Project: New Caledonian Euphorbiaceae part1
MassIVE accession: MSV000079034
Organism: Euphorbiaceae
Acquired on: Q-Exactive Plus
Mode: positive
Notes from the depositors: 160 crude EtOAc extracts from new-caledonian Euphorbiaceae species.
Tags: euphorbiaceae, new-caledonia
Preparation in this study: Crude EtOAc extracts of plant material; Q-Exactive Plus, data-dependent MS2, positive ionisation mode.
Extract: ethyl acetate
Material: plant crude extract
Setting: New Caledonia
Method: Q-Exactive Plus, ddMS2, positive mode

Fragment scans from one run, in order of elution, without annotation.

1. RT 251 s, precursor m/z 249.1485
strong (>30%): 113.024 121.101 147.117 179.070 207.138 249.148
medium (5-30%): 69.071 95.086 123.117 137.059 189.127 193.086 208.141 231.138

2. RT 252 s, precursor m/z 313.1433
strong (>30%): 147.044
medium (5-30%): 93.070 95.086 119.049 121.101 148.047 149.096 167.106
weak (<5%): 79.055 91.055 105.070 107.086 109.101 123.080

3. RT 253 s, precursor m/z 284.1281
strong (>30%): 216.065
medium (5-30%): 69.070 217.069
weak (<5%): 269.068

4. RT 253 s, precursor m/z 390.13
strong (>30%): 331.081 356.089 357.092
medium (5-30%): 149.023 313.070 328.094 329.097 332.084 341.065 355.081 359.075 374.099 375.102 390.126

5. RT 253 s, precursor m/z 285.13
strong (>30%): 216.065
medium (5-30%): 69.070 217.069 228.065 253.073 271.084
weak (<5%): 218.070 256.060 270.073

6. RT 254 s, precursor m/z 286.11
strong (>30%): 217.069 228.065 253.073 271.084 286.107
medium (5-30%): 69.070 121.065 167.106 216.065 218.070 256.060 256.097 271.119 272.087

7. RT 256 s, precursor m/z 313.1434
strong (>30%): 147.044
medium (5-30%): 93.070 95.086 119.049 121.101 148.047 149.096 167.107
weak (<5%): 79.055 81.070 91.055 105.070 107.086 109.101

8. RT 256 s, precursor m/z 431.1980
strong (>30%): 220.087 313.144 431.198
medium (5-30%): 195.092 221.090 237.113 314.148
weak (<5%): 119.060 238.117

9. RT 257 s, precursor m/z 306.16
strong (>30%): 232.097 233.100 287.147
medium (5-30%): 202.083 203.090 205.105 221.100 234.102 255.121 272.123 288.149 306.160
weak (<5%): 220.096 257.100

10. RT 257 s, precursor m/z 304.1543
strong (>30%): 232.097 286.143 304.154
medium (5-30%): 201.078 202.086 204.102 233.101 254.118 271.120
weak (<5%): 206.081 218.081 220.096 256.097 287.146

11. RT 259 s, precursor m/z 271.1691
strong (>30%): 159.080 271.169
medium (5-30%): 57.034 135.080 160.084 173.096 185.096 211.111 253.158
weak (<5%): 79.055 81.070 117.070 119.086 215.143

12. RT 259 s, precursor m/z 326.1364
strong (>30%): 326.136
weak (<5%): 55.950 81.070 143.086 192.999 306.792 311.112

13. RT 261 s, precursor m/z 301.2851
strong (>30%): 240.232
medium (5-30%): 241.235
weak (<5%): 286.047

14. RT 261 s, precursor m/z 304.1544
strong (>30%): 232.097 286.143 304.154
medium (5-30%): 201.078 202.086 204.102 233.100 254.117 271.120 287.147
weak (<5%): 206.081 220.096 256.096 262.107

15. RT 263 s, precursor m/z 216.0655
strong (>30%): 216.065
medium (5-30%): 201.042
weak (<5%): 64.033 133.101 202.045

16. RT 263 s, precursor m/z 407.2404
strong (>30%): 212.118 407.240
medium (5-30%): 195.090 213.121 309.169
weak (<5%): 65.971 119.085 295.152 325.160 380.289

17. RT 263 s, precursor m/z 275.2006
strong (>30%): 91.054 93.070 95.086 105.070 107.086 119.086 121.101 131.085 133.101 145.101 147.117 159.117 173.132 275.200

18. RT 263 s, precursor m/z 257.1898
strong (>30%): 121.101 199.148 257.190
medium (5-30%): 107.086 119.086 135.080 143.085 145.101 157.101 159.117 173.132 213.163 215.179 239.179

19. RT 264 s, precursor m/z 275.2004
strong (>30%): 93.070 95.086 105.070 107.086 119.086 121.101 131.085 133.101 135.080 145.101 157.101 159.117 173.132 275.200

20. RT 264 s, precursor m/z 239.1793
strong (>30%): 169.101 183.117 197.132 239.179
medium (5-30%): 69.070 95.086 119.086 133.101 155.086 157.101 171.117 210.140 211.148 224.156

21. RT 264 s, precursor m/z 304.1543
strong (>30%): 232.097 286.143 304.154
medium (5-30%): 201.078 202.086 204.101 220.097 233.100 254.118 271.120 287.145
weak (<5%): 57.070 206.081 256.096

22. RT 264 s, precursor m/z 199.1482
strong (>30%): 143.085 157.101 199.148
medium (5-30%): 74.097 93.070 105.070 107.086 119.086 128.951 142.077 158.104 170.109 171.117 184.125

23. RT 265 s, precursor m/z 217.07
strong (>30%): 201.042 217.069
medium (5-30%): 202.045
weak (<5%): 144.044 159.117 188.071

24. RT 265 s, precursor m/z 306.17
strong (>30%): 232.097
medium (5-30%): 201.078 202.086 204.102 233.100 288.159
weak (<5%): 289.161

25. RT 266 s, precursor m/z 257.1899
strong (>30%): 121.101 173.132 199.148 257.190
medium (5-30%): 107.086 119.086 135.080 143.085 145.101 157.101 159.117 171.116 213.164 239.179

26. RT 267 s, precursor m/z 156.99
strong (>30%): 74.938 106.992 115.964 125.002
medium (5-30%): 78.997 92.948 97.008 133.974
weak (<5%): 53.940 72.938 110.071 113.964 126.955 142.078

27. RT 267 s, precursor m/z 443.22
strong (>30%): 407.240
medium (5-30%): 295.152 309.166 323.181 335.182 408.243
weak (<5%): 95.086 121.101 133.101 178.121

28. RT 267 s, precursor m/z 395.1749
strong (>30%): 98.097 311.117
medium (5-30%): 182.154 310.108 312.119
weak (<5%): 57.070 96.081 99.100 282.111 395.174

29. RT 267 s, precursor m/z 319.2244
strong (>30%): 319.224
medium (5-30%): 62.060
weak (<5%): 89.060 107.085 109.101

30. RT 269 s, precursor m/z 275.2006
strong (>30%): 69.070 81.070 91.055 93.070 95.086 105.070 107.086 119.086 131.086 133.101 145.101 147.117 159.117 275.200

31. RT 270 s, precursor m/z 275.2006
strong (>30%): 81.070 91.054 93.070 95.086 105.070 119.086 133.101 145.101 147.117 159.117 275.200
medium (5-30%): 69.070 107.086 131.085

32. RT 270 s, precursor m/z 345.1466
strong (>30%): 281.043 287.054 312.062 315.049 329.066 330.073
medium (5-30%): 107.085 241.234 284.068 313.067 327.127 331.076
weak (<5%): 282.049 311.055

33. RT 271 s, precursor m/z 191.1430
strong (>30%): 133.101 149.132 173.132
medium (5-30%): 69.071 93.070 105.070 107.086 121.101 131.086 135.080 145.101 147.117 149.096 191.143

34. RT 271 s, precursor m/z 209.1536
strong (>30%): 85.065 107.086 109.065 109.101 133.101 149.132 151.112 173.132
medium (5-30%): 93.070 117.960 121.101 191.143 203.938 209.153

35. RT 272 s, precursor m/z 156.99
strong (>30%): 106.992 115.964 125.002
medium (5-30%): 74.938 78.997 92.948 97.008 133.974
weak (<5%): 53.940 72.938 110.071 113.964 114.965 126.955

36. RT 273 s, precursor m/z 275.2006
strong (>30%): 81.070 91.055 95.086 105.070 107.086 119.086 133.101 145.101 147.117 275.200
medium (5-30%): 67.055 69.070 93.070 159.117

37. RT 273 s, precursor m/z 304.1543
strong (>30%): 248.091
medium (5-30%): 217.073 249.095 304.154
weak (<5%): 188.070 190.086 216.065 218.080

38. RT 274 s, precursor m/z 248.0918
strong (>30%): 162.091 175.063 188.070 190.086 204.065 216.065 217.073 218.080 248.092
medium (5-30%): 147.068 189.078 203.057 215.058 233.068

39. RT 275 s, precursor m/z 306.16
strong (>30%): 249.095
medium (5-30%): 217.072 218.077 248.092 250.097
weak (<5%): 189.074 191.090 219.083

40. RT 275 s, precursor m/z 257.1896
strong (>30%): 121.101 199.148 257.190
medium (5-30%): 93.070 107.086 109.101 119.086 135.080 143.085 145.101 157.101 159.117 173.132 239.179

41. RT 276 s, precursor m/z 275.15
strong (>30%): 218.081
medium (5-30%): 188.070 219.084 275.147
weak (<5%): 132.081 160.076 190.086

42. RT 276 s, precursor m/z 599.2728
strong (>30%): 296.125 326.136
medium (5-30%): 297.128 327.140
weak (<5%): 296.091

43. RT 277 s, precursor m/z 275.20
strong (>30%): 218.081 219.084
medium (5-30%): 188.070
weak (<5%): 105.070 119.086 132.081 133.101 147.117 160.075 190.086 203.057 206.081 220.086 275.199

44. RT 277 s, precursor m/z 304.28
strong (>30%): 248.091
medium (5-30%): 217.073 249.095
weak (<5%): 188.070 190.086 216.065 218.080

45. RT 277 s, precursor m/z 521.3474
strong (>30%): 97.101 107.086 125.096 147.117 189.112 259.205
medium (5-30%): 67.055 81.070 83.086 93.070 119.085 133.101 161.132 241.195

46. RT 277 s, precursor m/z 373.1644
strong (>30%): 123.044 165.091 206.057 229.086 331.154
medium (5-30%): 57.071 81.034 85.065 93.070 105.070 119.085 121.102 137.096 177.054

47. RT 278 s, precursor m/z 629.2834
strong (>30%): 326.136
medium (5-30%): 327.139
weak (<5%): 83.086 218.789 232.060 282.824 300.994

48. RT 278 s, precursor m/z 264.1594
strong (>30%): 123.044 166.050
medium (5-30%): 57.071 95.049 111.044 124.048 149.023 167.054 264.159
weak (<5%): 93.034 95.086

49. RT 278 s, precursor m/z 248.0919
strong (>30%): 162.091 175.063 188.070 190.086 216.065 217.073 248.091
medium (5-30%): 147.068 189.078 203.057 204.065 215.057 218.080 233.068

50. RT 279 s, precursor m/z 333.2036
strong (>30%): 333.203
weak (<5%): 79.055 147.117 235.129 251.125 280.699

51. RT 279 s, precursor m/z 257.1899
strong (>30%): 121.101 131.085 143.085 145.101 157.101 159.117 171.117 173.132 183.117 197.132 199.148 239.179 257.190
medium (5-30%): 119.086

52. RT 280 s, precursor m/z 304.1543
strong (>30%): 248.091
medium (5-30%): 217.073 249.095 304.154
weak (<5%): 190.086 216.065 218.079

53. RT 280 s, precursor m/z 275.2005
strong (>30%): 81.070 91.055 93.070 105.070 107.086 119.086 131.085 133.101 145.101 147.117 159.117 173.132 218.081 275.200

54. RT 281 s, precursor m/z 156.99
strong (>30%): 106.992 115.964 125.002
medium (5-30%): 74.938 78.997 92.948 97.008 133.974
weak (<5%): 72.938 110.071 113.964 114.966 116.961 126.955

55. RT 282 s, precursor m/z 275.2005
strong (>30%): 67.055 79.055 81.070 91.055 93.070 95.086 105.070 107.086 119.086 133.101 147.117 275.200
medium (5-30%): 131.085 145.101

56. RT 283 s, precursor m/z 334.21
strong (>30%): 67.055 79.054 93.070 95.086 105.070 119.086 121.101 133.101 147.117 159.117 215.127 235.130 271.282 292.225

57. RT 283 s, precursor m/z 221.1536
strong (>30%): 161.132 221.153
medium (5-30%): 81.071 85.029 93.070 95.086 119.085 121.101 133.101 151.075 162.136 179.143 185.132 203.142

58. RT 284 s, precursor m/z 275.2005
strong (>30%): 81.070 91.055 105.070 119.086 133.101 147.117 275.200
medium (5-30%): 67.055 93.070 95.086 107.086 131.085 145.101 159.117

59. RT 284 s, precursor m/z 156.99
strong (>30%): 74.938 106.992 115.964 125.002
medium (5-30%): 78.997 92.948 97.008 133.975
weak (<5%): 53.940 72.938 110.071 113.964 114.965 126.955

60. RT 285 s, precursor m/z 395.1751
strong (>30%): 98.097 311.117
medium (5-30%): 182.154 312.119
weak (<5%): 85.065 99.100

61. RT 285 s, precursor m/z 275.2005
strong (>30%): 67.055 79.055 81.070 91.054 93.070 95.086 105.070 107.086 119.085 133.101 147.117 275.200
medium (5-30%): 121.101 145.101

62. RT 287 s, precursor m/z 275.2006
strong (>30%): 81.070 91.055 105.070 119.086 133.101 147.117 275.200
medium (5-30%): 67.055 93.070 95.086 107.086 131.085 145.101 159.117

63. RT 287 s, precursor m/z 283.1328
strong (>30%): 57.071 85.065 199.075
weak (<5%): 58.074 143.049 171.080 200.079 216.066 223.075 269.068

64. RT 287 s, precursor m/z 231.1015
strong (>30%): 199.075
medium (5-30%): 171.080 200.078
weak (<5%): 128.062 143.085

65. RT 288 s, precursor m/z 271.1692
strong (>30%): 93.070 107.086 109.065 135.080 145.101 171.117 195.117 211.148 213.127
medium (5-30%): 105.070 143.085 169.101 229.158 271.169

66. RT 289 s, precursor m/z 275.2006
strong (>30%): 81.070 91.055 105.070 119.086 133.101 147.117 275.200
medium (5-30%): 67.055 69.070 93.070 95.086 107.086 131.086 145.101

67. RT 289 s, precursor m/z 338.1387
strong (>30%): 255.052 270.076
medium (5-30%): 69.070 271.079
weak (<5%): 256.055 269.069

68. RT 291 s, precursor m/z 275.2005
strong (>30%): 91.055 105.070 119.086 133.101 147.117 275.200
medium (5-30%): 67.055 69.070 81.070 93.070 95.086 107.086 145.101 159.117

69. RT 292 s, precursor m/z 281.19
strong (>30%): 95.086 107.086 135.080 173.096 197.096 199.112 211.112 225.127 239.143 281.190
medium (5-30%): 109.101 161.096 187.112 197.132

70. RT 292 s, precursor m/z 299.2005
strong (>30%): 147.080 173.096 187.112 199.112 201.127 211.112 213.127 225.127 281.190
medium (5-30%): 57.071 184.088 185.096 239.143 299.201

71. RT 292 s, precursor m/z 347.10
strong (>30%): 330.069 331.074 347.102
medium (5-30%): 153.055 154.058 286.079 302.073 303.077 313.066 314.072 315.080 332.078
weak (<5%): 167.034 285.071

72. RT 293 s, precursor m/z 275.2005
strong (>30%): 81.070 91.055 93.070 95.086 105.070 119.086 133.101 147.117 275.200
medium (5-30%): 67.055 69.070 79.055 107.086 131.086

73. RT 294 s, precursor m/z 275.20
strong (>30%): 81.070 91.054 105.070 119.086 133.101 147.117 275.200
medium (5-30%): 67.055 69.070 93.070 95.086 107.086 145.101 159.116

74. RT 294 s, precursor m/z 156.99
strong (>30%): 106.992 115.964 125.003
medium (5-30%): 74.938 78.998 92.949 97.008 133.975
weak (<5%): 110.072 116.972 126.956

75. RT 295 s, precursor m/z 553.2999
strong (>30%): 553.299
medium (5-30%): 391.246
weak (<5%): 67.055 81.071 93.070 105.070 119.086 121.102 185.042 218.023 259.080 289.845 392.248 497.918

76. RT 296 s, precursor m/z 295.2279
strong (>30%): 55.055 67.055 69.071 71.086 79.055 81.071 83.086 93.071 95.086 107.086 109.102 111.081 121.102 133.102

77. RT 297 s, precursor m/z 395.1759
strong (>30%): 98.097 311.118
medium (5-30%): 64.013 182.154 197.201 312.120 377.354
weak (<5%): 57.071 64.017 96.081 99.100 395.175

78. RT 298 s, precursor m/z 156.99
strong (>30%): 74.938 115.964 125.003
medium (5-30%): 92.949 97.008 106.992 133.975
weak (<5%): 78.998 110.072 113.964

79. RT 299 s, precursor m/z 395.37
strong (>30%): 98.097 197.202 311.118
medium (5-30%): 182.155 312.121 377.354
weak (<5%): 57.071 81.071 96.082 99.101 180.175 198.186 198.206 378.357

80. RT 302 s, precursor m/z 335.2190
strong (>30%): 335.218
medium (5-30%): 57.034 67.055 69.070 81.070 91.054 93.070 95.086 105.070 107.086 109.101 121.101 149.132 195.098

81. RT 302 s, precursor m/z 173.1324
strong (>30%): 131.085 173.132
medium (5-30%): 67.055 109.101 119.086 145.101 149.940 158.109
weak (<5%): 105.070 117.070 128.951 131.930 132.089 144.093

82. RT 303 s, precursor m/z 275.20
strong (>30%): 79.055 81.070 91.054 93.070 95.086 105.070 107.086 119.086 121.101 133.101 135.117 147.117 161.132 275.200

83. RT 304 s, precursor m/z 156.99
strong (>30%): 115.964 125.002
medium (5-30%): 74.938 92.948 97.008 106.992 133.975
weak (<5%): 72.938 78.997 110.071

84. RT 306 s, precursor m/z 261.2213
strong (>30%): 67.055 79.055 81.070 93.070 95.086 107.086 109.101 121.101 135.117 149.132 161.132 163.148 243.210 261.221

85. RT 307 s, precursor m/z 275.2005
strong (>30%): 81.070 91.054 93.070 95.086 105.070 107.086 119.086 133.101 147.117 275.200
medium (5-30%): 69.070 131.085 145.101 159.117

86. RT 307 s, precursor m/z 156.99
strong (>30%): 115.964 125.002
medium (5-30%): 74.938 92.948 97.008 106.992 133.974
weak (<5%): 78.997 110.071

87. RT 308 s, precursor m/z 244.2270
strong (>30%): 62.061
medium (5-30%): 57.071 71.086 85.102 95.086 109.101 226.216 227.200
weak (<5%): 63.999 64.003 81.070 83.086 97.102 210.884

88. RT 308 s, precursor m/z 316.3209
strong (>30%): 88.076 106.086 316.320
medium (5-30%): 57.070 70.066 71.086 85.102
weak (<5%): 60.045 69.070 133.101

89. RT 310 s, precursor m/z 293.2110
strong (>30%): 293.211
medium (5-30%): 55.055 67.055 69.070 81.070 93.070 95.086 105.070 107.086 109.101 133.101 147.117 151.110 275.201

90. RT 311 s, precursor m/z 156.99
strong (>30%): 115.964 125.002
medium (5-30%): 74.938 92.948 97.008 106.992 133.974
weak (<5%): 78.997 110.071

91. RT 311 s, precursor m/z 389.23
strong (>30%): 389.228
medium (5-30%): 81.070 89.060 93.070 95.086 119.085
weak (<5%): 57.034 80.054 90.949 107.086 133.101 147.116 159.116 322.298
